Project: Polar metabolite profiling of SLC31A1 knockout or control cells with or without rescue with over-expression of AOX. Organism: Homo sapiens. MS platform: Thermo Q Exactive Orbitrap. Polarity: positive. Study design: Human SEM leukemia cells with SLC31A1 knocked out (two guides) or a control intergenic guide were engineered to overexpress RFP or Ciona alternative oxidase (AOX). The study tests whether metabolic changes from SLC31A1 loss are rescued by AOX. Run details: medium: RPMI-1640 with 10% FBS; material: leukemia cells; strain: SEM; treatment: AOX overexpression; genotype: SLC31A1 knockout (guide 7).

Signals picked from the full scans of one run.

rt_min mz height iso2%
11.97 322.992 1.7e5 -
11.97 362.082 1.4e5 -
11.97 341.002 1.2e5 -
11.97 710.359 1.1e5 -
11.97 709.643 9.5e4 -
11.97 828.587 8.9e4 -
11.97 398.994 8.5e4 -
11.97 585.127 7.0e4 -
11.97 830.505 6.8e4 -
11.97 621.440 6.7e4 -
11.97 993.100 4.3e4 -
11.97 475.107 4.0e4 -
11.97 384.966 3.6e4 -
11.97 646.142 3.4e4 -
11.97 514.104 3.4e4 -
11.97 394.095 3.3e4 -
11.97 495.112 2.6e4 -
11.97 373.016 2.5e4 -
12.00 455.102 1.2e5 -
12.00 266.051 6.0e4 -
12.00 269.029 5.9e4 -
12.00 362.985 4.9e4 -
12.00 249.024 3.3e4 -
12.00 405.076 2.8e4 -
12.00 521.075 2.7e4 -
12.00 256.175 2.7e4 -
12.00 315.034 2.6e4 -
12.00 533.114 2.4e4 -
12.02 606.084 1.2e5 -
12.02 400.969 4.6e4 -
12.02 478.087 3.5e4 -
12.02 473.090 3.0e4 -
12.05 461.104 7.1e4 -
12.05 618.146 5.4e4 -
12.05 830.754 4.7e4 -
12.05 175.181 3.4e4 -
12.05 523.129 2.9e4 -
12.08 320.060 2.3e5 -
12.08 337.135 8.0e4 -
12.08 342.042 6.3e4 -
12.08 493.079 5.3e4 -
12.08 505.974 3.1e4 -
12.08 828.922 3.0e4 -
12.08 381.081 3.0e4 -
12.08 431.092 2.4e4 -
12.10 488.124 1.6e5 -
12.10 405.043 1.2e5 -
12.10 382.077 1.1e5 -
12.10 371.012 4.2e4 -
12.10 188.129 3.0e4 -
12.10 393.065 2.9e4 -
12.10 546.989 2.6e4 -
12.13 399.091 1.6e5 -
12.13 208.045 5.8e4 -
12.13 383.060 3.4e4 -
12.13 404.047 3.2e4 -
12.13 204.087 2.9e4 -
12.13 171.077 2.8e4 -
12.13 277.201 2.5e4 -
12.15 463.071 2.0e5 -
12.15 485.053 1.5e5 -
12.15 994.103 6.2e4 -
12.15 505.958 4.8e4 -
12.15 621.565 4.5e4 -
12.15 549.109 4.5e4 -
12.15 493.096 4.2e4 -
12.15 409.058 4.2e4 -
12.15 508.129 3.9e4 -
12.15 353.002 3.8e4 -
12.15 427.025 3.0e4 -
12.15 500.124 3.0e4 -
12.15 515.102 3.0e4 -
12.15 316.065 2.5e4 -
12.18 468.097 6.4e4 -
12.18 621.189 4.8e4 -
12.18 160.133 3.2e4 -
12.18 501.029 3.2e4 -
12.18 560.123 3.1e4 -
12.20 306.093 1.8e5 -
12.20 539.117 1.0e5 -
12.20 321.044 6.4e4 -
12.20 328.075 5.3e4 -
12.20 554.132 4.3e4 -
12.20 305.050 3.3e4 -
12.20 578.135 2.8e4 -
12.20 343.026 2.5e4 -
12.20 538.140 2.5e4 -
12.23 407.042 3.6e5 -
12.23 601.124 9.2e4 -
12.23 423.017 5.5e4 -
12.23 830.421 3.7e4 -
12.23 367.049 3.3e4 -
12.23 207.124 2.7e4 -
12.23 462.036 2.6e4 -
12.25 189.160 1.4e5 -
12.25 191.139 3.0e4 -
12.25 286.139 2.6e4 -
12.31 397.087 1.2e5 -
12.31 327.032 3.2e4 -
12.31 386.109 3.2e4 -
12.31 732.179 2.9e4 -
12.31 380.062 2.8e4 -
12.33 537.131 5.0e4 -
12.33 396.091 3.6e4 -
12.33 491.103 3.5e4 -
12.36 424.100 1.3e5 -
12.36 433.059 4.9e4 -
12.36 405.064 4.5e4 -
12.36 402.043 2.7e4 -
12.38 584.139 7.2e4 -
12.38 280.114 4.8e4 -
12.38 827.751 3.3e4 -
12.38 712.215 3.1e4 -
12.38 528.119 2.8e4 -
12.38 491.064 2.7e4 -
12.38 621.690 2.7e4 -
12.41 510.120 8.3e4 -
12.41 423.076 4.8e4 -
12.41 630.147 4.4e4 -
12.41 595.112 3.4e4 -
12.41 511.090 3.3e4 -
12.41 495.111 2.7e4 -
12.41 623.102 2.5e4 -
12.43 453.087 1.0e5 -
12.43 450.087 5.0e4 -
12.43 828.753 4.5e4 -
12.43 541.104 2.8e4 -
12.46 406.058 4.7e4 -
12.49 133.097 3.8e5 -
12.49 116.071 2.2e5 -
12.49 621.314 4.7e4 -
12.49 531.098 3.1e4 -
12.51 369.248 1.1e5 -
12.51 389.070 1.0e5 -
12.51 475.069 1.0e5 -
12.51 446.094 9.7e4 -
12.51 411.052 5.1e4 -
12.51 612.136 3.3e4 -
12.51 429.063 3.2e4 -
12.51 589.098 2.8e4 -
12.51 427.086 2.6e4 -
12.54 339.055 3.4e5 -
12.54 385.037 8.2e4 -
12.54 384.113 6.7e4 -
12.54 445.058 5.3e4 -
12.54 115.087 5.1e4 -
12.54 377.011 4.3e4 -
12.54 451.049 2.9e4 -
12.54 460.203 2.6e4 -
12.54 261.024 2.5e4 -
12.56 406.097 1.4e5 -
12.56 380.081 8.1e4 -
12.56 408.112 6.2e4 -
12.56 434.128 3.0e4 -
12.56 583.138 2.8e4 -
12.56 445.977 2.4e4 -
12.59 363.055 1.7e5 -
12.59 456.097 6.3e4 -
12.59 540.102 5.1e4 -
12.59 345.044 4.5e4 -
12.59 405.026 3.9e4 -
12.59 258.061 2.7e4 -
12.59 471.116 2.6e4 -
12.59 401.010 2.4e4 -
12.61 551.126 6.1e4 -
12.61 377.031 4.6e4 -
12.61 308.090 3.4e4 -
12.61 617.943 3.1e4 -
12.61 530.116 2.5e4 -
12.64 591.116 2.6e4 -
12.67 534.131 9.9e4 -
12.67 396.076 6.9e4 -
12.67 598.067 6.5e4 -
12.67 557.126 3.0e4 -
12.67 250.038 3.0e4 -
12.67 470.040 2.9e4 -
12.67 313.018 2.6e4 -
12.69 331.029 1.7e5 -
12.69 386.995 1.0e5 -
12.69 498.109 8.1e4 -
12.69 405.008 5.3e4 -
12.69 499.093 3.0e4 -
12.69 351.055 2.6e4 -
12.72 523.998 1.3e5 -
12.72 393.003 1.1e5 -
12.72 394.096 7.4e4 -
12.72 168.123 2.8e4 -
12.74 184.181 5.1e4 -
12.74 382.097 3.1e4 -
12.77 347.071 2.6e5 -
12.77 369.053 4.5e4 -
12.77 535.093 3.9e4 -
12.77 539.086 3.8e4 -
12.77 198.149 3.0e4 -
12.77 442.084 2.9e4 -
12.79 462.087 2.8e4 -
12.79 416.082 2.5e4 -
12.82 600.140 4.2e4 -
12.82 387.053 3.0e4 -
12.82 200.165 2.6e4 -
